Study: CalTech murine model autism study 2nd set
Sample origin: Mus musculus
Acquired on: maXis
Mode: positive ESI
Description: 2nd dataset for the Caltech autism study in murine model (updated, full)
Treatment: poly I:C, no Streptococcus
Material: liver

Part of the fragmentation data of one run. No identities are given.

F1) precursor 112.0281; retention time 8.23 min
BEGIN PEAKS
pic 112.0273 / 100
pic 93.0206 / 48
pic 97.0093 / 47
pic 109.0173 / 25
pic 98.0078 / 17
pic 75.0104 / 16
pic 89.0043 / 16
pic 106.0170 / 15
pic 96.0102 / 9
pic 93.0520 / 8
END PEAKS

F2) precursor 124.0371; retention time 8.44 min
BEGIN PEAKS
pic 124.0396 / 100
pic 93.0126 / 86
pic 96.0342 / 77
pic 84.9600 / 45
pic 81.0492 / 39
pic 102.9545 / 39
END PEAKS

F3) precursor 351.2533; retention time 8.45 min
BEGIN PEAKS
pic 351.2515 / 100
pic 259.0190 / 18
pic 349.2383 / 17
pic 256.8725 / 13
pic 213.0282 / 13
pic 167.0744 / 12
pic 193.9984 / 11
pic 287.1092 / 11
pic 331.4111 / 11
pic 137.1316 / 10
END PEAKS

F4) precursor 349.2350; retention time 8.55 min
BEGIN PEAKS
pic 349.2326 / 100
pic 190.9525 / 13
pic 283.0362 / 13
pic 136.9316 / 13
pic 253.9131 / 13
pic 276.0214 / 13
pic 223.0599 / 12
pic 249.1175 / 12
pic 152.0564 / 11
pic 251.0108 / 11
END PEAKS

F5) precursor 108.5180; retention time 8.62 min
BEGIN PEAKS
pic 87.0028 / 100
pic 95.0125 / 79
pic 96.0084 / 74
pic 98.0130 / 51
END PEAKS

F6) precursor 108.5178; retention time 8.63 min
BEGIN PEAKS
pic 87.0043 / 100
pic 96.0074 / 88
pic 87.9965 / 54
pic 97.0090 / 49
pic 98.0139 / 45
END PEAKS

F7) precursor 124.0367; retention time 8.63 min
BEGIN PEAKS
pic 124.0376 / 100
pic 115.9628 / 61
pic 100.0324 / 49
pic 116.9733 / 49
pic 112.0212 / 46
pic 80.0463 / 30
pic 96.0413 / 28
END PEAKS

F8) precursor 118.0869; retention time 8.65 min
BEGIN PEAKS
pic 118.0873 / 100
pic 94.9441 / 2
END PEAKS

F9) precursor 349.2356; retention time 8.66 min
BEGIN PEAKS
pic 349.2346 / 100
pic 289.9567 / 13
pic 341.9073 / 12
pic 277.9242 / 11
pic 307.8778 / 11
pic 184.9617 / 10
pic 245.0843 / 9
pic 262.1205 / 9
pic 206.1298 / 9
pic 254.9147 / 9
END PEAKS

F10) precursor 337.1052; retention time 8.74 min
BEGIN PEAKS
pic 337.1061 / 100
pic 191.0611 / 9
pic 291.1203 / 9
pic 206.9329 / 8
pic 321.2343 / 8
pic 144.0674 / 7
pic 274.8962 / 7
pic 289.1271 / 7
pic 248.9379 / 6
pic 305.9829 / 6
END PEAKS

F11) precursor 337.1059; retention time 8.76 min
BEGIN PEAKS
pic 337.1105 / 100
pic 134.0238 / 18
pic 272.9636 / 15
pic 296.0708 / 15
pic 83.0477 / 13
pic 259.9868 / 12
pic 332.8802 / 12
pic 241.0204 / 12
pic 227.0849 / 12
pic 184.9951 / 11
END PEAKS

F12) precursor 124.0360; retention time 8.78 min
BEGIN PEAKS
pic 112.9903 / 100
pic 115.9620 / 88
pic 96.0428 / 71
pic 121.0334 / 68
pic 90.9493 / 62
END PEAKS

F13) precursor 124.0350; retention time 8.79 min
BEGIN PEAKS
pic 95.0859 / 100
pic 121.0337 / 100
pic 114.0227 / 89
pic 106.0296 / 83
pic 116.9686 / 81
pic 99.9454 / 72
pic 113.9609 / 36
END PEAKS

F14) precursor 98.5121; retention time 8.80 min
BEGIN PEAKS
pic 96.0075 / 100
pic 87.0030 / 25
END PEAKS

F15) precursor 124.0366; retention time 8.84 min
BEGIN PEAKS
pic 124.0406 / 100
pic 99.9559 / 66
pic 90.9473 / 44
pic 101.9511 / 36
END PEAKS

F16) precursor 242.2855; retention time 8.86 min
BEGIN PEAKS
pic 242.2878 / 100
pic 219.1355 / 12
pic 218.9668 / 11
pic 166.9901 / 9
pic 200.1911 / 9
pic 119.0000 / 8
pic 85.1011 / 7
pic 194.9937 / 7
pic 228.8959 / 6
END PEAKS

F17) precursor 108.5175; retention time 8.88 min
BEGIN PEAKS
pic 96.0113 / 100
pic 87.0045 / 80
pic 89.0075 / 24
pic 97.0105 / 24
pic 86.0051 / 14
END PEAKS

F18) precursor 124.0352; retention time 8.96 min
BEGIN PEAKS
pic 122.0190 / 100
pic 79.0535 / 78
pic 115.9632 / 78
END PEAKS

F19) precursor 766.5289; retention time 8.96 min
BEGIN PEAKS
pic 766.5384 / 100
pic 89.0583 / 31
pic 133.0856 / 24
pic 610.8414 / 23
pic 763.4689 / 22
pic 560.0094 / 19
pic 661.0589 / 19
pic 275.0777 / 18
pic 448.3483 / 17
pic 749.4960 / 16
END PEAKS

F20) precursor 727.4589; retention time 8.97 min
BEGIN PEAKS
pic 727.4605 / 100
pic 292.2324 / 4
pic 482.8048 / 3
pic 185.0361 / 3
pic 271.8431 / 3
pic 616.6815 / 3
pic 705.5157 / 3
pic 724.5133 / 3
pic 723.4910 / 3
pic 348.1868 / 2
END PEAKS

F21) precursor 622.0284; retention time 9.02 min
BEGIN PEAKS
pic 622.0280 / 100
pic 540.0114 / 10
pic 245.9364 / 8
pic 477.9919 / 6
pic 274.9304 / 5
pic 290.9265 / 4
pic 393.9696 / 4
pic 351.9576 / 4
pic 619.3597 / 4
pic 250.9427 / 3
END PEAKS

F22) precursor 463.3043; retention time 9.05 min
BEGIN PEAKS
pic 463.3008 / 100
pic 313.8597 / 7
pic 299.9212 / 6
pic 175.1118 / 5
pic 404.1474 / 5
pic 291.8683 / 5
pic 405.2192 / 5
pic 102.0533 / 5
pic 260.8243 / 5
pic 211.8883 / 4
END PEAKS

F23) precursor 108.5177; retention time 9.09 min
BEGIN PEAKS
pic 98.5118 / 100
pic 96.0085 / 41
pic 89.5061 / 29
pic 87.0050 / 29
pic 108.5142 / 19
pic 88.6684 / 5
END PEAKS

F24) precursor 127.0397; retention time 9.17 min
BEGIN PEAKS
pic 127.0392 / 100
pic 116.9686 / 25
pic 117.9738 / 21
pic 84.9604 / 19
pic 115.0269 / 11
pic 104.9500 / 7
pic 108.0418 / 6
pic 115.9438 / 6
END PEAKS

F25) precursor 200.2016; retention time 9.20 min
BEGIN PEAKS
pic 200.2033 / 100
pic 137.9687 / 16
pic 158.9633 / 12
pic 97.1031 / 11
pic 185.9912 / 10
pic 112.0278 / 9
pic 83.0834 / 9
pic 153.9826 / 9
pic 158.9041 / 8
pic 84.0814 / 7
END PEAKS

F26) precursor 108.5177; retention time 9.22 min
BEGIN PEAKS
pic 87.0049 / 100
pic 105.0129 / 60
pic 95.0119 / 46
pic 86.0069 / 43
pic 96.0109 / 27
pic 88.0078 / 25
pic 105.1460 / 22
END PEAKS

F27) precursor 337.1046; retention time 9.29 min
BEGIN PEAKS
pic 337.1063 / 100
pic 131.0019 / 11
pic 335.2126 / 10
pic 264.9558 / 10
pic 102.0726 / 9
pic 261.9715 / 8
pic 204.9506 / 8
pic 276.9842 / 7
pic 291.0380 / 7
pic 307.9713 / 7
END PEAKS

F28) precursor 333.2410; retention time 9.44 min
BEGIN PEAKS
pic 333.2415 / 100
pic 331.2072 / 24
pic 294.9166 / 11
pic 130.9608 / 11
pic 182.9113 / 9
pic 177.9895 / 9
pic 308.2179 / 9
pic 106.0266 / 8
pic 206.9213 / 8
pic 295.1529 / 7
END PEAKS

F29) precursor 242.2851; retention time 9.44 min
BEGIN PEAKS
pic 234.1358 / 100
pic 203.0204 / 86
pic 137.1295 / 74
pic 85.1009 / 66
pic 168.9789 / 57
pic 200.8860 / 49
END PEAKS

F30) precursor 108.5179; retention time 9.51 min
BEGIN PEAKS
pic 96.0044 / 100
pic 87.0033 / 71
pic 96.0966 / 42
pic 97.0074 / 35
pic 98.0166 / 32
pic 86.0072 / 31
pic 99.9409 / 24
END PEAKS

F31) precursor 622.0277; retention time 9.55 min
BEGIN PEAKS
pic 622.0297 / 100
pic 619.4390 / 42
pic 620.4448 / 17
pic 540.0103 / 8
pic 287.9528 / 5
pic 477.9880 / 4
pic 455.9950 / 4
pic 227.9290 / 2
pic 289.9425 / 2
pic 393.9791 / 2
END PEAKS

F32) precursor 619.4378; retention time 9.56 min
BEGIN PEAKS
pic 619.4401 / 100
pic 393.9749 / 7
pic 540.0110 / 6
pic 291.9366 / 6
pic 174.9801 / 5
pic 212.9156 / 5
pic 413.9738 / 5
pic 455.9745 / 5
pic 288.8844 / 5
pic 351.9585 / 4
END PEAKS

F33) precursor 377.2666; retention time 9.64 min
BEGIN PEAKS
pic 377.2671 / 100
pic 195.1195 / 16
pic 341.1811 / 11
pic 294.7230 / 8
pic 199.0352 / 7
pic 245.9940 / 7
pic 322.9340 / 7
pic 321.0490 / 6
pic 275.9108 / 5
pic 79.0541 / 5
END PEAKS

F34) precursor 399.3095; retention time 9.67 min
BEGIN PEAKS
pic 399.3085 / 100
pic 353.3921 / 9
pic 377.0158 / 9
pic 322.9822 / 9
pic 358.3362 / 8
pic 235.1468 / 8
pic 233.0746 / 8
pic 236.0423 / 8
pic 397.3378 / 8
pic 207.0119 / 8
END PEAKS

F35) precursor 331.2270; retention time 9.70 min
BEGIN PEAKS
pic 331.2264 / 100
pic 176.9964 / 10
pic 167.0304 / 9
pic 152.1002 / 9
pic 169.0183 / 8
pic 267.7702 / 7
pic 222.8684 / 6
pic 146.9972 / 6
pic 248.9279 / 6
pic 291.9587 / 6
END PEAKS

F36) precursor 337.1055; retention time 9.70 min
BEGIN PEAKS
pic 337.1068 / 100
pic 189.0070 / 51
pic 335.1541 / 37
pic 335.2207 / 27
pic 243.0626 / 18
pic 308.9046 / 18
pic 169.0171 / 16
pic 245.0459 / 16
pic 203.0239 / 14
pic 227.0471 / 13
END PEAKS

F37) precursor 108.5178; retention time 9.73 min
BEGIN PEAKS
pic 96.0106 / 100
pic 98.0140 / 95
pic 87.0042 / 48
pic 89.0120 / 32
pic 96.0958 / 18
END PEAKS

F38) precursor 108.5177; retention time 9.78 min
BEGIN PEAKS
pic 87.0034 / 100
pic 98.0119 / 84
pic 96.0086 / 43
pic 86.0049 / 29
pic 97.0091 / 26
pic 89.0124 / 24
END PEAKS

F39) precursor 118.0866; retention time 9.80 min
BEGIN PEAKS
pic 118.0864 / 100
pic 116.9709 / 12
pic 117.9589 / 12
pic 117.9817 / 6
pic 117.0752 / 2
pic 118.0505 / 2
END PEAKS

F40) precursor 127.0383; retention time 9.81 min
BEGIN PEAKS
pic 127.0391 / 100
pic 116.9710 / 35
pic 84.9590 / 22
pic 115.0159 / 10
pic 118.9640 / 7
END PEAKS

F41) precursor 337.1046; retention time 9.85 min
BEGIN PEAKS
pic 337.1050 / 100
pic 171.1077 / 19
pic 107.0559 / 14
pic 230.8807 / 14
pic 224.9458 / 13
pic 246.8738 / 13
pic 183.0376 / 12
pic 158.9229 / 12
pic 254.9492 / 12
pic 205.8900 / 12
END PEAKS

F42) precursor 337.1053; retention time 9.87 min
BEGIN PEAKS
pic 337.1041 / 100
pic 210.0800 / 17
pic 294.9069 / 15
pic 123.0360 / 15
pic 194.9256 / 12
pic 266.8948 / 12
pic 281.8862 / 12
pic 257.2495 / 11
pic 192.9820 / 10
pic 267.0947 / 10
END PEAKS

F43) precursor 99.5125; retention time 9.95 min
BEGIN PEAKS
pic 99.5136 / 100
pic 97.0104 / 95
pic 88.0003 / 50
END PEAKS

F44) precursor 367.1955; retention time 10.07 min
BEGIN PEAKS
pic 367.1935 / 100
pic 365.2811 / 10
pic 329.2491 / 8
pic 161.0984 / 8
pic 344.1725 / 7
pic 105.0716 / 7
pic 317.1433 / 7
pic 276.9507 / 6
pic 145.0827 / 5
pic 205.0396 / 5
END PEAKS

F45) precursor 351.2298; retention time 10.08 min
BEGIN PEAKS
pic 351.2265 / 100
pic 184.9100 / 11
pic 162.0542 / 10
pic 220.2134 / 10
pic 329.1788 / 10
pic 291.1356 / 9
pic 95.0173 / 9
pic 238.8857 / 8
pic 250.0941 / 8
pic 303.8384 / 8
END PEAKS

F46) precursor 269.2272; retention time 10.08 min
BEGIN PEAKS
pic 269.2302 / 100
pic 121.1014 / 22
pic 232.8651 / 18
pic 107.0874 / 16
pic 228.2280 / 16
pic 93.0674 / 16
pic 211.9335 / 15
pic 169.1030 / 14
pic 95.0862 / 12
pic 115.0383 / 12
END PEAKS

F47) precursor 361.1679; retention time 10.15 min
BEGIN PEAKS
pic 361.1669 / 100
pic 174.9885 / 43
pic 203.0179 / 40
pic 359.1664 / 29
pic 201.0020 / 26
pic 211.0255 / 23
pic 227.0370 / 19
pic 165.8913 / 16
pic 191.0017 / 16
pic 130.9989 / 16
END PEAKS

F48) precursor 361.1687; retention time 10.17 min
BEGIN PEAKS
pic 361.1688 / 100
pic 203.0212 / 29
pic 157.0133 / 25
pic 184.9931 / 22
pic 251.0383 / 22
pic 154.9962 / 21
pic 174.9881 / 19
pic 165.0261 / 18
pic 229.0331 / 18
pic 221.0902 / 17
END PEAKS

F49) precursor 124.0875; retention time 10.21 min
BEGIN PEAKS
pic 123.0552 / 100
pic 124.0866 / 41
pic 124.0368 / 32
pic 124.0601 / 24
pic 123.0874 / 5
END PEAKS

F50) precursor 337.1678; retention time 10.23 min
BEGIN PEAKS
pic 337.1681 / 100
pic 174.9926 / 24
pic 225.0469 / 16
pic 203.0224 / 16
pic 185.0091 / 16
pic 335.1537 / 15
pic 189.0085 / 12
pic 239.0541 / 12
pic 219.0697 / 11
pic 191.0033 / 10
END PEAKS

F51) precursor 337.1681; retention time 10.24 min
BEGIN PEAKS
pic 337.1681 / 100
pic 335.1617 / 22
pic 189.0052 / 20
pic 225.0385 / 14
pic 174.9910 / 12
pic 143.0005 / 12
pic 199.0018 / 12
pic 181.0541 / 9
pic 169.0169 / 9
pic 227.0359 / 8
END PEAKS

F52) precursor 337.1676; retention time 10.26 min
BEGIN PEAKS
pic 337.1682 / 100
pic 176.9854 / 32
pic 199.0011 / 24
pic 239.0642 / 23
pic 174.9917 / 22
pic 209.0854 / 17
pic 215.0191 / 16
pic 211.2220 / 15
pic 266.9473 / 15
pic 81.0703 / 15
END PEAKS

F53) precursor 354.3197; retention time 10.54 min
BEGIN PEAKS
pic 331.3062 / 100
pic 354.3179 / 71
pic 313.2920 / 21
pic 117.0749 / 19
pic 295.2875 / 19
pic 147.0852 / 18
pic 332.3024 / 17
pic 131.0879 / 17
pic 75.0250 / 12
pic 350.3170 / 11
END PEAKS

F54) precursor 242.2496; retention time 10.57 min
BEGIN PEAKS
pic 242.2457 / 100
pic 115.0759 / 8
pic 129.0691 / 6
pic 84.0836 / 6
pic 188.8887 / 6
pic 145.9819 / 5
pic 225.1510 / 5
pic 200.2056 / 5
pic 224.2211 / 5
END PEAKS

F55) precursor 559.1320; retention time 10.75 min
BEGIN PEAKS
pic 559.1331 / 100
pic 373.0968 / 10
pic 299.0649 / 9
pic 243.1573 / 6
pic 287.0104 / 6
pic 478.8578 / 6
pic 252.8090 / 6
pic 408.9372 / 6
pic 186.9461 / 5
pic 357.0685 / 5
END PEAKS

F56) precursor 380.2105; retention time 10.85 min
BEGIN PEAKS
pic 357.1936 / 100
pic 359.1917 / 36
pic 339.1819 / 31
pic 189.0090 / 25
pic 213.0443 / 23
pic 378.2807 / 20
pic 167.0389 / 17
pic 151.0950 / 17
pic 246.9016 / 16
pic 167.0082 / 15
END PEAKS

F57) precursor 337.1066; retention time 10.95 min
BEGIN PEAKS
pic 337.1069 / 100
pic 295.8964 / 13
pic 297.8917 / 11
pic 157.0166 / 9
pic 238.1232 / 7
pic 254.9467 / 7
pic 284.8972 / 6
pic 329.8977 / 6
pic 272.9852 / 5
pic 277.2080 / 5
END PEAKS

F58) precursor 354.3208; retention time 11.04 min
BEGIN PEAKS
pic 354.3228 / 100
pic 313.2955 / 48
pic 331.3188 / 30
pic 158.9833 / 18
pic 332.3077 / 17
pic 342.2863 / 16
pic 131.0606 / 14
pic 162.9028 / 14
pic 322.0782 / 14
pic 145.1092 / 13
END PEAKS

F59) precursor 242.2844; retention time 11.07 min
BEGIN PEAKS
pic 242.2825 / 100
pic 97.1008 / 10
pic 86.1048 / 9
pic 167.1416 / 7
pic 210.0674 / 6
pic 213.1239 / 6
pic 131.9513 / 6
pic 214.1057 / 6
pic 85.0974 / 4
pic 199.0385 / 4
END PEAKS

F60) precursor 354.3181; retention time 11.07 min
BEGIN PEAKS
pic 354.3198 / 100
pic 331.3011 / 82
pic 313.2910 / 32
pic 117.0731 / 29
pic 332.3016 / 18
pic 281.1177 / 18
pic 315.3068 / 13
pic 349.3190 / 13
pic 184.9360 / 12
pic 285.2678 / 12
END PEAKS

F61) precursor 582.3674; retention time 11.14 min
BEGIN PEAKS
pic 582.3676 / 100
pic 579.8838 / 9
pic 87.0423 / 8
pic 580.3873 / 5
pic 579.5610 / 5
pic 579.3500 / 4
pic 203.1218 / 4
pic 236.9502 / 4
pic 559.8647 / 4
pic 109.0998 / 3
END PEAKS

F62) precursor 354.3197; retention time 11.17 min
BEGIN PEAKS
pic 331.3072 / 100
pic 354.3185 / 92
pic 332.3081 / 20
pic 313.2991 / 16
pic 131.0907 / 11
pic 95.0014 / 9
pic 117.0742 / 9
pic 251.2704 / 9
pic 107.0548 / 9
pic 145.9980 / 8
END PEAKS

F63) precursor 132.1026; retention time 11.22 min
BEGIN PEAKS
pic 132.1001 / 100
pic 106.0169 / 55
pic 86.0952 / 44
pic 111.0082 / 36
pic 110.0047 / 31
pic 115.9637 / 30
pic 113.9645 / 16
pic 112.0108 / 14
END PEAKS

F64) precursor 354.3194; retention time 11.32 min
BEGIN PEAKS
pic 354.3219 / 100
pic 331.3012 / 93
pic 131.0876 / 22
pic 149.0970 / 20
pic 324.7748 / 14
pic 313.2710 / 12
pic 285.0169 / 12
pic 147.0816 / 10
pic 206.9585 / 10
pic 292.8020 / 10
END PEAKS

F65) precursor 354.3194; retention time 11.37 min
BEGIN PEAKS
pic 354.3204 / 100
pic 331.3005 / 67
pic 332.3025 / 24
pic 117.0718 / 19
pic 99.0626 / 11
pic 314.2966 / 10
pic 135.0893 / 10
pic 251.2710 / 10
pic 349.3119 / 10
pic 313.2918 / 9
END PEAKS

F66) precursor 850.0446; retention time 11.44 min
BEGIN PEAKS
pic 808.0052 / 100
pic 850.0425 / 35
pic 675.9733 / 13
pic 236.9562 / 12
pic 172.0991 / 12
pic 655.9692 / 12
pic 809.0037 / 12
pic 582.3845 / 11
pic 675.6860 / 11
pic 372.1135 / 10
END PEAKS

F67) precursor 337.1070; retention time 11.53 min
BEGIN PEAKS
pic 298.3104 / 100
pic 337.1034 / 41
pic 299.3116 / 24
pic 290.8873 / 7
pic 298.0406 / 7
pic 176.1449 / 7
pic 209.1247 / 6
pic 294.0474 / 6
pic 308.9078 / 6
pic 307.8683 / 6
END PEAKS

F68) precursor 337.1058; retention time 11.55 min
BEGIN PEAKS
pic 298.3111 / 100
pic 337.1091 / 30
pic 299.3158 / 13
pic 298.1946 / 7
pic 158.1543 / 6
pic 161.0738 / 4
pic 335.2215 / 4
pic 192.8777 / 4
pic 193.1071 / 4
pic 295.2292 / 4
END PEAKS

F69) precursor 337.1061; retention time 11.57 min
BEGIN PEAKS
pic 298.3115 / 100
pic 337.1069 / 57
pic 299.3191 / 15
pic 256.2590 / 8
pic 298.1330 / 6
pic 299.2608 / 6
pic 298.2478 / 6
pic 309.1267 / 6
pic 297.1179 / 6
pic 297.1455 / 6
END PEAKS

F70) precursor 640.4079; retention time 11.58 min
BEGIN PEAKS
pic 640.4101 / 100
pic 637.9340 / 20
pic 638.4393 / 14
pic 87.0429 / 6
pic 617.4106 / 3
pic 296.1916 / 3
pic 258.1670 / 2
pic 618.4152 / 2
pic 306.0226 / 2
pic 617.8691 / 2
END PEAKS

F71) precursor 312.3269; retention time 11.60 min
BEGIN PEAKS
pic 312.3260 / 100
pic 170.1926 / 14
pic 293.2863 / 10
pic 83.0864 / 10
pic 270.2868 / 9
pic 298.2188 / 9
pic 288.0800 / 7
pic 267.0533 / 7
pic 268.0972 / 7
pic 310.2702 / 7
END PEAKS

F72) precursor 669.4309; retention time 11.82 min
BEGIN PEAKS
pic 669.4294 / 100
pic 666.9551 / 20
pic 667.4512 / 15
pic 666.7686 / 8
pic 87.0450 / 6
pic 667.0958 / 5
pic 646.9145 / 4
pic 304.9830 / 4
pic 667.7683 / 4
pic 591.3543 / 3
END PEAKS

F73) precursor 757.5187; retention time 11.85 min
BEGIN PEAKS
pic 757.5194 / 100
pic 184.0727 / 21
pic 755.5399 / 9
pic 755.0392 / 6
pic 117.0909 / 4
pic 175.1301 / 3
pic 215.1533 / 2
pic 473.3161 / 2
pic 191.1305 / 2
pic 117.1116 / 2
END PEAKS

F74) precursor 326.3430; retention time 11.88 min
BEGIN PEAKS
pic 284.2952 / 100
pic 326.3465 / 84
pic 261.8936 / 18
pic 115.9637 / 15
pic 243.8872 / 13
pic 279.9055 / 13
pic 284.2624 / 10
pic 257.8937 / 10
pic 285.2890 / 10
pic 83.1101 / 10
END PEAKS

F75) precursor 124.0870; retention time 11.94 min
BEGIN PEAKS
pic 124.0862 / 100
pic 116.9730 / 13
END PEAKS

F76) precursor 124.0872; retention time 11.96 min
BEGIN PEAKS
pic 124.0882 / 100
pic 123.9641 / 23
pic 123.0552 / 19
pic 123.0895 / 14
pic 124.0563 / 7
pic 123.8764 / 3
END PEAKS

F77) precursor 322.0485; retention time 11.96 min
BEGIN PEAKS
pic 284.2943 / 100
pic 322.0512 / 49
pic 183.0114 / 24
pic 278.0267 / 16
pic 308.0341 / 16
pic 245.9965 / 14
pic 97.0474 / 11
pic 230.9769 / 11
pic 119.0513 / 11
pic 111.1209 / 10
END PEAKS

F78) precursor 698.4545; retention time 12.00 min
BEGIN PEAKS
pic 698.4520 / 100
pic 695.9753 / 16
pic 696.4756 / 12
pic 87.0419 / 6
pic 117.0915 / 4
pic 675.4507 / 3
pic 316.2066 / 3
pic 617.4153 / 2
pic 646.4312 / 2
pic 675.9570 / 2
END PEAKS

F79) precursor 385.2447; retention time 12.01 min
BEGIN PEAKS
pic 385.2449 / 100
pic 273.1184 / 29
pic 383.2778 / 16
pic 338.3318 / 15
pic 274.1208 / 14
pic 160.9994 / 12
pic 80.9453 / 8
pic 111.0361 / 7
pic 184.0905 / 7
pic 159.1081 / 6
END PEAKS

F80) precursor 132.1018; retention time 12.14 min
BEGIN PEAKS
pic 132.0985 / 100
pic 111.0198 / 57
pic 86.0947 / 51
pic 120.0277 / 38
pic 94.9411 / 25
pic 112.0152 / 25
pic 97.0121 / 24
pic 89.0028 / 21
pic 106.0160 / 19
pic 100.0151 / 17
END PEAKS

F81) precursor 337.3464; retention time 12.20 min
BEGIN PEAKS
pic 337.3452 / 100
pic 298.3081 / 11
pic 242.8483 / 10
pic 80.9522 / 9
pic 97.1015 / 8
pic 262.8891 / 7
pic 195.0058 / 6
pic 95.0879 / 5
pic 218.8685 / 5
pic 155.1823 / 5
END PEAKS

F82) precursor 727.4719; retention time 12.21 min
BEGIN PEAKS
pic 685.4357 / 100
pic 727.4739 / 82
pic 686.4382 / 39
pic 724.9937 / 11
pic 687.4412 / 9
pic 725.4951 / 9
pic 87.0435 / 6
END PEAKS

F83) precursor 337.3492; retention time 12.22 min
BEGIN PEAKS
pic 337.3513 / 100
pic 81.0673 / 16
pic 267.2690 / 13
pic 127.1509 / 12
pic 110.1041 / 11
pic 169.9583 / 9
pic 85.1018 / 9
pic 231.9202 / 8
pic 221.1112 / 7
pic 95.0798 / 7
END PEAKS

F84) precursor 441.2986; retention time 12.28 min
BEGIN PEAKS
pic 441.3028 / 100
pic 438.5031 / 12
pic 389.7092 / 8
pic 353.1970 / 7
pic 438.4727 / 6
pic 315.1490 / 5
pic 438.7665 / 5
pic 353.6837 / 5
pic 390.2253 / 5
pic 390.6736 / 5
END PEAKS

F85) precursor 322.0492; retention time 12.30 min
BEGIN PEAKS
pic 322.0496 / 100
pic 260.0122 / 29
pic 278.0175 / 25
pic 308.0348 / 23
pic 186.0069 / 10
pic 247.9972 / 10
pic 165.0723 / 9
pic 283.2639 / 9
pic 315.9922 / 9
pic 89.0598 / 8
END PEAKS

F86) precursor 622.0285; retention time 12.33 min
BEGIN PEAKS
pic 622.0314 / 100
pic 619.3636 / 11
pic 540.0062 / 8
pic 413.9819 / 6
pic 289.9471 / 4
pic 620.3703 / 4
pic 287.9462 / 3
pic 455.9920 / 3
pic 558.0096 / 3
pic 476.0009 / 3
END PEAKS

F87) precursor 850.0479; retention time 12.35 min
BEGIN PEAKS
pic 807.9996 / 100
pic 850.0416 / 63
pic 809.0068 / 40
pic 815.5624 / 16
pic 675.9944 / 14
pic 494.8917 / 14
pic 431.9558 / 13
pic 563.9744 / 13
pic 655.9722 / 13
pic 685.4240 / 12
END PEAKS

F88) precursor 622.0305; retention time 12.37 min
BEGIN PEAKS
pic 622.0277 / 100
pic 619.3673 / 17
pic 540.0082 / 11
pic 393.9751 / 7
pic 620.3593 / 4
pic 245.9382 / 4
pic 267.9420 / 4
pic 331.9555 / 4
pic 475.9923 / 3
pic 477.9972 / 3
END PEAKS

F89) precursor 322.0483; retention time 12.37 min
BEGIN PEAKS
pic 322.0466 / 100
pic 308.0332 / 29
pic 278.0244 / 19
pic 245.9942 / 13
pic 227.9816 / 13
pic 291.0208 / 12
pic 184.8862 / 11
pic 162.9053 / 11
pic 260.0146 / 11
pic 215.0367 / 9
END PEAKS

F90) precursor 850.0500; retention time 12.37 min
BEGIN PEAKS
pic 807.9999 / 100
pic 850.0597 / 32
pic 805.5583 / 19
pic 809.0012 / 19
pic 816.0778 / 14
pic 816.1272 / 12
pic 389.2526 / 11
pic 815.5843 / 11
pic 431.9439 / 10
pic 809.4490 / 10
END PEAKS

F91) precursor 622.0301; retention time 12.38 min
BEGIN PEAKS
pic 622.0291 / 100
pic 619.3622 / 12
pic 540.0095 / 9
pic 87.0429 / 6
pic 290.9390 / 4
pic 475.9962 / 4
pic 457.9816 / 3
pic 393.9730 / 3
pic 274.9276 / 3
pic 287.9468 / 3
END PEAKS

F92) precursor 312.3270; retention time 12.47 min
BEGIN PEAKS
pic 312.3305 / 100
pic 212.8855 / 12
pic 310.3060 / 11
pic 149.0620 / 9
pic 173.9700 / 8
pic 187.8786 / 7
pic 310.2404 / 7
pic 292.8333 / 5
END PEAKS

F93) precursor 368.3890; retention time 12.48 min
BEGIN PEAKS
pic 368.3835 / 100
pic 123.0488 / 13
pic 85.1049 / 11
pic 200.2089 / 9
pic 160.0377 / 9
pic 318.9250 / 9
pic 140.0622 / 7
pic 366.1377 / 7
pic 82.9429 / 6
pic 180.9157 / 4
END PEAKS

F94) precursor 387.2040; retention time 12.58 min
BEGIN PEAKS
pic 387.1998 / 100
pic 385.2578 / 40
pic 385.2888 / 17
pic 80.9437 / 11
pic 268.8297 / 9
pic 339.3369 / 8
pic 341.2009 / 7
pic 385.0771 / 7
pic 162.8938 / 7
pic 184.8852 / 7
END PEAKS

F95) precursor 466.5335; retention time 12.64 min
BEGIN PEAKS
pic 466.5366 / 100
pic 360.9883 / 8
pic 264.0723 / 5
pic 143.0862 / 4
pic 353.8084 / 4
pic 271.2637 / 4
pic 80.9482 / 4
pic 140.9605 / 4
pic 158.9670 / 3
pic 307.1586 / 3
END PEAKS

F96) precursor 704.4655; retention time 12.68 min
BEGIN PEAKS
pic 704.4717 / 100
pic 702.4999 / 10
pic 701.9946 / 7
pic 681.9710 / 6
pic 681.4726 / 5
pic 452.2861 / 4
pic 701.1021 / 4
pic 115.0765 / 4
pic 682.4574 / 4
pic 335.9366 / 3
END PEAKS

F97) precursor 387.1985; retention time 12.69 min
BEGIN PEAKS
pic 387.1953 / 100
pic 385.2719 / 29
pic 385.2986 / 25
pic 164.0423 / 21
pic 307.2748 / 19
pic 80.9454 / 17
pic 385.2490 / 16
pic 190.8708 / 15
pic 385.2054 / 14
pic 241.2412 / 13
END PEAKS

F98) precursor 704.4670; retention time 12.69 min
BEGIN PEAKS
pic 704.4720 / 100
pic 702.5029 / 15
pic 702.0021 / 7
pic 701.9485 / 5
pic 218.1490 / 4
pic 233.1713 / 3
pic 184.8893 / 3
pic 247.1200 / 3
pic 701.3917 / 3
pic 264.2668 / 3
END PEAKS

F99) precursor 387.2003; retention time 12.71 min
BEGIN PEAKS
pic 387.2047 / 100
pic 385.2597 / 44
pic 240.9500 / 8
pic 318.0633 / 7
pic 241.1063 / 7
pic 163.0037 / 6
pic 233.8170 / 6
pic 369.1254 / 6
pic 244.8422 / 6
pic 191.1350 / 6
END PEAKS

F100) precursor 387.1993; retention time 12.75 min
BEGIN PEAKS
pic 387.1982 / 100
pic 385.2531 / 62
pic 184.8892 / 24
pic 165.1806 / 16
pic 182.8938 / 14
pic 276.7358 / 12
pic 384.9946 / 12
pic 179.9772 / 12
pic 262.9098 / 12
pic 110.1049 / 11
END PEAKS
